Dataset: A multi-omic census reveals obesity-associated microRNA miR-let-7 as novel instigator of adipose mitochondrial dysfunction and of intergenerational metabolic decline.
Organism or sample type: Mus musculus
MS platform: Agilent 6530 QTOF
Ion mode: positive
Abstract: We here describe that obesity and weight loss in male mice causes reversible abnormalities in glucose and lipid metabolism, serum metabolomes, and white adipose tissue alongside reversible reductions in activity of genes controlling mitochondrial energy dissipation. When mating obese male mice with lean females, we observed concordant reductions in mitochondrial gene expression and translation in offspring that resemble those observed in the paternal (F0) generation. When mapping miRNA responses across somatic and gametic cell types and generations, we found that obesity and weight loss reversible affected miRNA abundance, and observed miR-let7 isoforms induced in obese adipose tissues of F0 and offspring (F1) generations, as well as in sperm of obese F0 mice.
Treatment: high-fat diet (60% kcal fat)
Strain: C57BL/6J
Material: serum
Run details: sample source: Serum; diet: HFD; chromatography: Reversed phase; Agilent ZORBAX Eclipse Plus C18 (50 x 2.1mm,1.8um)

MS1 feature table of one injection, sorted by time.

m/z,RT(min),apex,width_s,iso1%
612.265,4.02,3.1e3,2,76
661.325,4.02,1.5e3,2,-
936.877,4.02,1.3e3,3,89
911.138,4.02,1.0e3,2,-
928.880,4.02,7.8e2,3,129
607.604,4.03,3.4e3,3,21
606.942,4.03,3.1e3,2,100
449.966,4.03,2.8e3,2,51
455.956,4.03,2.6e3,2,-
456.206,4.03,2.5e3,2,-
844.315,4.03,2.0e3,2,-
459.699,4.03,1.9e3,3,-
608.270,4.03,1.5e3,2,-
617.258,4.03,1.2e3,2,-
920.903,4.03,1.2e3,3,-
866.295,4.03,9.3e2,2,-
593.952,4.03,8.3e2,2,-
618.931,4.03,8.0e2,2,-
463.442,4.03,4.2e3,2,68
459.449,4.03,2.5e3,3,58
920.894,4.03,1.2e3,2,-
463.195,4.03,1.0e3,2,-
455.708,4.03,8.1e2,2,-
407.167,4.03,6.7e2,4,-
202.067,4.04,1.2e3,2,-
284.131,4.04,8.8e2,2,-
371.156,4.04,8.4e2,2,-
465.176,4.04,4.2e3,3,21
487.156,4.04,4.0e3,3,27
230.062,4.04,2.0e3,2,-
445.254,4.04,1.8e3,3,-
223.991,4.05,8.4e2,5,-
561.223,4.05,6.9e2,3,-
113.964,4.05,6.9e2,8,-
613.264,4.05,2.0e3,2,39
385.217,4.05,1.7e3,2,-
100.156,4.05,1.2e3,5,-
110.011,4.05,1.1e3,11,-
231.169,4.05,1.0e3,3,-
341.043,4.06,3.0e3,2,-
231.082,4.06,7.3e2,2,-
143.106,4.06,2.7e3,3,-
421.175,4.06,2.1e3,2,-
363.026,4.06,1.4e3,2,-
217.105,4.06,1.2e3,3,-
345.211,4.06,9.3e2,2,-
611.191,4.07,3.9e3,2,81
566.907,4.07,3.0e3,2,-
908.297,4.07,2.2e3,3,89
911.306,4.07,1.7e3,2,76
567.240,4.07,1.3e3,2,-
991.364,4.07,1.1e3,2,64
927.274,4.07,1.1e3,1,62
362.178,4.07,9.3e2,2,-
897.832,4.07,8.5e2,3,-
357.741,4.07,8.1e2,2,-
612.519,4.07,7.6e2,2,-
125.096,4.07,6.7e2,1,-
916.282,4.08,3.2e3,3,111
601.206,4.08,2.0e3,2,87
605.866,4.08,1.7e3,2,86
178.121,4.08,1.1e3,5,-
915.778,4.08,1.0e3,2,-
365.176,4.08,9.5e2,5,-
360.219,4.08,9.6e2,3,-
922.780,4.08,8.6e2,2,-
512.246,4.09,3.9e3,2,-
533.176,4.09,3.6e3,3,27
430.266,4.09,1.4e3,2,-
854.303,4.09,8.1e2,2,-
553.307,4.09,7.7e2,2,-
159.098,4.09,7.5e2,2,-
555.156,4.09,6.9e2,2,-
539.185,4.09,4.0e3,2,25
239.151,4.09,1.8e3,5,-
372.187,4.09,1.3e3,2,-
89.060,4.09,1.1e3,3,-
177.113,4.09,1.0e3,3,-
557.773,4.09,7.6e2,2,-
222.099,4.10,3.1e3,2,-
133.088,4.10,1.8e3,3,-
136.075,4.10,1.7e3,2,-
301.343,4.10,1.5e3,3,-
263.080,4.10,1.2e3,2,-
60.045,4.10,9.9e2,9,-
244.080,4.10,2.6e3,1,-
666.307,4.10,1.2e3,2,-
129.056,4.10,9.6e2,3,-
88.508,4.10,8.4e2,2,-
145.051,4.10,7.8e2,3,-
144.981,4.10,7.1e2,5,-
472.277,4.10,6.7e2,3,-
218.080,4.11,3.6e3,1,-
261.138,4.11,3.3e3,2,-
123.054,4.11,7.6e2,5,-
514.286,4.11,6.8e2,2,-
420.235,4.11,3.1e3,1,-
303.105,4.11,2.6e3,2,-
333.117,4.11,1.4e3,2,-
182.082,4.11,7.4e2,2,-
224.093,4.12,3.7e3,2,-
186.111,4.12,1.7e3,2,-
226.104,4.12,1.4e3,3,-
621.276,4.12,9.6e2,1,-
230.100,4.12,9.2e2,2,-
172.096,4.12,8.5e2,2,-
98.984,4.12,8.5e2,12,-
509.199,4.13,2.6e3,3,-
145.047,4.13,1.4e3,10,-
285.176,4.13,9.6e2,2,-
81.521,4.13,2.5e3,11,-
659.246,4.13,1.9e3,1,-
357.092,4.13,1.3e3,2,-
172.955,4.13,1.0e3,6,-
168.056,4.13,7.5e2,3,-
103.039,4.14,1.5e3,2,-
408.728,4.14,1.2e3,2,-
531.188,4.14,9.8e2,3,-
390.182,4.14,8.8e2,3,-
408.220,4.14,2.8e3,2,-
267.143,4.14,2.5e3,2,-
262.146,4.14,1.8e3,2,-
223.115,4.14,9.7e2,2,-
143.107,4.14,9.1e2,3,-
217.107,4.14,6.9e2,5,-
559.090,4.15,2.5e3,3,-
466.243,4.15,2.4e3,3,52
261.133,4.15,2.0e3,4,-
245.100,4.15,1.8e3,2,-
559.688,4.15,1.5e3,2,-
127.039,4.15,1.4e3,3,-
274.106,4.15,1.3e3,3,-
460.240,4.15,1.2e3,2,-
931.155,4.15,7.6e2,4,91
149.986,4.15,6.9e2,4,-
698.862,4.15,1.7e3,3,63
116.976,4.15,1.3e3,8,-
699.118,4.15,1.2e3,3,-
244.152,4.15,7.7e2,2,-
142.961,4.15,6.9e2,5,-
158.083,4.16,3.8e3,2,14
209.139,4.16,3.7e3,2,-
231.120,4.16,3.6e3,2,-
559.294,4.16,3.5e3,3,-
140.068,4.16,3.1e3,4,-
434.200,4.16,2.8e3,2,-
466.410,4.16,1.7e3,3,-
113.060,4.16,1.5e3,2,-
136.053,4.16,1.2e3,2,-
227.175,4.16,7.9e2,2,-
577.201,4.16,3.7e3,2,-
179.991,4.16,1.7e3,9,-
226.165,4.16,1.5e3,1,-
90.508,4.16,1.3e3,10,-
245.189,4.16,8.8e2,2,-
131.933,4.16,7.6e2,5,-
583.211,4.17,4.0e3,2,-
166.088,4.17,1.3e3,3,-
154.967,4.17,9.2e2,7,-
593.165,4.17,8.3e2,1,-
96.962,4.17,6.9e2,9,-
328.165,4.18,1.7e3,2,-
225.110,4.18,1.4e3,4,-
102.127,4.18,1.3e3,6,-
218.971,4.18,7.5e2,2,-
139.962,4.18,7.1e2,4,-
310.979,4.18,1.6e3,3,-
249.158,4.18,1.1e3,3,-
151.036,4.18,7.4e2,5,-
206.154,4.18,6.9e2,4,-
160.097,4.19,2.9e3,3,-
141.091,4.19,1.4e3,2,-
275.116,4.19,1.2e3,5,-
404.243,4.19,7.3e2,3,-
106.086,4.19,1.9e3,8,-
201.124,4.20,2.8e3,1,-
944.548,4.20,1.6e3,2,50
367.157,4.20,1.5e3,2,-
144.062,4.20,1.3e3,2,-
601.595,4.20,8.5e2,2,89
553.229,4.20,1.6e3,3,-
262.136,4.20,8.9e2,2,-
340.185,4.21,2.9e3,2,26
575.209,4.21,2.8e3,2,-
284.111,4.21,2.6e3,2,-
245.103,4.21,2.4e3,2,-
972.432,4.21,1.7e3,1,-
263.138,4.21,1.1e3,4,-
912.881,4.21,9.2e2,2,79
356.158,4.21,6.8e2,1,-
245.099,4.21,1.8e3,3,-
437.206,4.21,1.5e3,2,-
240.140,4.21,1.2e3,3,-
843.343,4.21,1.1e3,3,-
417.184,4.21,1.0e3,2,-
83.051,4.21,9.8e2,2,-
116.071,4.21,9.0e2,5,-
859.812,4.21,8.7e2,2,-
227.176,4.21,8.4e2,2,-
565.556,4.22,4.2e3,3,21
662.308,4.22,2.7e3,2,65
555.568,4.22,2.7e3,2,56
424.667,4.22,2.4e3,2,29
848.331,4.22,2.4e3,2,60
548.580,4.22,1.9e3,2,-
420.676,4.22,1.5e3,2,-
810.903,4.22,1.3e3,2,-
514.226,4.22,1.1e3,2,-
834.739,4.22,8.1e2,2,-
548.920,4.22,7.1e2,1,-
950.452,4.22,6.9e2,2,-
879.440,4.22,3.0e3,2,42
839.839,4.22,2.4e3,3,108
114.075,4.22,2.4e3,2,-
420.425,4.22,1.5e3,2,-
565.219,4.22,1.3e3,3,-
529.169,4.22,8.2e2,2,-
835.730,4.22,7.1e2,2,-
192.105,4.23,2.1e3,2,-
621.229,4.23,2.0e3,2,-
560.232,4.23,1.9e3,3,92
440.228,4.23,1.7e3,2,-
997.207,4.23,1.4e3,3,169
923.232,4.23,1.0e3,2,-
738.743,4.23,1.0e3,2,-
738.395,4.23,9.4e2,2,60
424.922,4.23,9.2e2,3,-
842.229,4.23,7.5e2,3,60
830.247,4.24,4.2e3,3,76
598.919,4.24,2.3e3,2,-
656.323,4.24,2.2e3,3,38
599.123,4.24,2.0e3,2,-
718.326,4.24,1.5e3,3,-
837.735,4.24,1.3e3,2,-
598.723,4.24,1.1e3,2,-
554.305,4.24,8.9e2,2,-
773.804,4.24,8.2e2,2,-
849.719,4.24,7.9e2,2,84
549.507,4.24,7.7e2,3,-
762.303,4.24,7.4e2,2,-
588.292,4.24,7.1e2,1,-
748.400,4.24,3.9e3,2,61
486.584,4.24,2.8e3,2,-
748.152,4.24,2.7e3,3,63
569.288,4.24,2.5e3,3,-
76.041,4.24,1.6e3,2,-
103.039,4.24,1.1e3,2,-
837.233,4.24,7.9e2,2,-
841.232,4.24,7.3e2,4,67
740.360,4.25,2.4e3,2,63
401.244,4.25,1.8e3,2,-
831.251,4.25,1.7e3,1,-
735.770,4.25,1.2e3,3,-
473.271,4.25,1.1e3,2,-
801.476,4.25,1.0e3,2,54
487.249,4.25,1.0e3,2,-
734.857,4.25,7.9e2,2,63
320.182,4.25,7.5e2,2,-
332.220,4.25,9.8e2,4,-
597.791,4.25,9.5e2,2,-
347.132,4.26,3.7e3,2,20
284.147,4.26,2.1e3,2,-
312.168,4.26,2.0e3,2,-
311.169,4.26,1.1e3,1,-
598.281,4.26,1.1e3,2,-
114.088,4.26,2.3e3,7,-
619.236,4.26,2.0e3,2,-
685.851,4.26,1.5e3,2,103
597.258,4.26,1.1e3,2,-
781.339,4.26,9.4e2,2,100
620.745,4.26,7.2e2,2,-
860.424,4.27,1.0e3,2,-
144.080,4.27,3.1e3,2,-
800.413,4.27,1.6e3,2,-
132.103,4.27,1.4e3,4,-
614.283,4.27,7.8e2,2,-
800.764,4.27,7.5e2,2,-
178.122,4.28,1.4e3,16,-
154.966,4.28,9.2e2,9,-
325.146,4.29,3.2e3,2,21
273.089,4.29,1.3e3,2,-
373.237,4.29,1.2e3,3,-
90.508,4.29,1.2e3,7,-
159.969,4.29,8.4e2,5,-
652.797,4.29,4.0e3,2,64
665.255,4.29,1.4e3,3,-
325.644,4.29,1.3e3,2,53
257.101,4.29,1.1e3,2,-
341.112,4.29,9.3e2,1,-
671.259,4.29,9.2e2,2,-
100.157,4.29,7.7e2,9,-
305.154,4.29,7.7e2,3,-
219.042,4.30,2.1e3,3,-
360.210,4.30,1.0e3,3,-
266.137,4.30,9.5e2,2,-
336.137,4.30,9.2e2,2,-
263.078,4.30,8.6e2,6,-
133.088,4.30,8.4e2,2,-
195.121,4.30,7.4e2,2,-
548.294,4.30,6.9e2,2,-
114.077,4.30,2.4e3,2,-
247.171,4.30,9.9e2,1,-
1002.535,4.30,7.9e2,2,188
802.627,4.31,2.8e3,3,-
802.829,4.31,2.6e3,2,-
802.424,4.31,2.5e3,4,29
101.078,4.31,1.4e3,27,-
195.995,4.31,9.4e2,5,-
254.165,4.31,9.0e2,2,-
149.985,4.31,7.3e2,6,-
669.021,4.31,3.0e3,3,62
668.857,4.31,2.7e3,2,84
1002.782,4.31,1.6e3,2,109
802.231,4.31,1.5e3,2,-
668.685,4.31,1.3e3,4,-
110.010,4.31,1.0e3,16,-
888.231,4.31,7.9e2,3,-
158.962,4.32,2.4e3,13,-
329.151,4.32,1.1e3,2,-
167.017,4.32,9.7e2,3,-
353.176,4.32,7.6e2,3,-
130.008,4.32,2.1e3,32,-
803.019,4.32,1.4e3,3,-
154.971,4.32,1.3e3,3,-
145.045,4.32,1.1e3,10,-
223.989,4.32,1.1e3,10,-
710.777,4.32,9.3e2,3,-
180.990,4.32,6.9e2,8,-
641.290,4.32,6.8e2,3,-
276.064,4.33,3.6e3,2,-
765.378,4.33,2.8e3,2,54
216.128,4.33,2.0e3,2,-
192.103,4.33,1.3e3,3,-
425.163,4.33,8.3e2,6,-
311.154,4.33,7.3e2,2,-
300.196,4.33,7.1e2,3,-
809.186,4.33,7.0e2,2,-
190.107,4.33,6.7e2,2,-
245.186,4.34,4.2e3,2,-
373.149,4.34,9.5e2,1,-
159.007,4.34,8.1e2,3,-
344.681,4.34,4.0e3,2,-
218.174,4.34,1.4e3,2,-
231.109,4.34,1.1e3,2,-
709.280,4.34,8.4e2,2,-
715.290,4.34,7.0e2,2,-
377.178,4.35,3.7e3,1,-
401.275,4.35,3.1e3,2,-
276.177,4.35,1.2e3,1,-
125.061,4.35,1.1e3,3,-
378.176,4.35,1.0e3,3,-
744.151,4.35,9.4e2,2,-
358.649,4.35,7.5e2,2,-
336.166,4.35,3.9e3,3,33
581.532,4.35,1.6e3,2,-
312.142,4.35,1.0e3,2,-
59.058,4.35,6.9e2,4,-
289.129,4.36,2.6e3,2,-
386.203,4.36,2.3e3,2,24
430.720,4.36,2.3e3,2,-
188.069,4.36,1.6e3,2,-
61.009,4.36,1.3e3,4,-
194.139,4.36,1.0e3,4,-
232.116,4.36,9.0e2,3,-
423.752,4.36,8.4e2,1,-
267.141,4.36,8.2e2,4,-
830.698,4.36,8.0e2,2,-
453.210,4.36,2.9e3,2,-
284.170,4.36,2.5e3,2,-
76.040,4.36,2.5e3,2,-
391.156,4.36,2.2e3,2,-
134.062,4.36,2.1e3,2,-
581.785,4.36,1.8e3,1,-
309.030,4.36,1.8e3,2,-
567.113,4.36,1.5e3,2,-
349.988,4.36,1.3e3,2,-
363.164,4.36,9.0e2,1,-
156.043,4.36,8.7e2,3,-
356.192,4.37,4.2e3,2,-
308.962,4.37,2.0e3,2,-
770.511,4.37,1.6e3,2,-
349.993,4.37,1.4e3,3,-
774.704,4.37,1.2e3,2,103
77.039,4.37,1.1e3,3,-
421.170,4.37,1.1e3,2,-
183.100,4.37,9.2e2,5,-
292.992,4.37,7.8e2,2,-
146.979,4.37,7.2e2,7,-
105.035,4.37,2.2e3,3,-
315.107,4.37,8.6e2,2,-
149.986,4.37,6.8e2,13,-
303.101,4.38,6.9e2,4,-
358.183,4.38,4.2e3,2,-
380.162,4.38,1.7e3,2,-
172.957,4.38,9.6e2,11,-
306.138,4.38,7.5e2,2,-
642.380,4.38,7.0e2,2,-
732.377,4.39,2.7e3,2,-
267.044,4.39,2.0e3,3,-
737.333,4.39,1.4e3,2,37
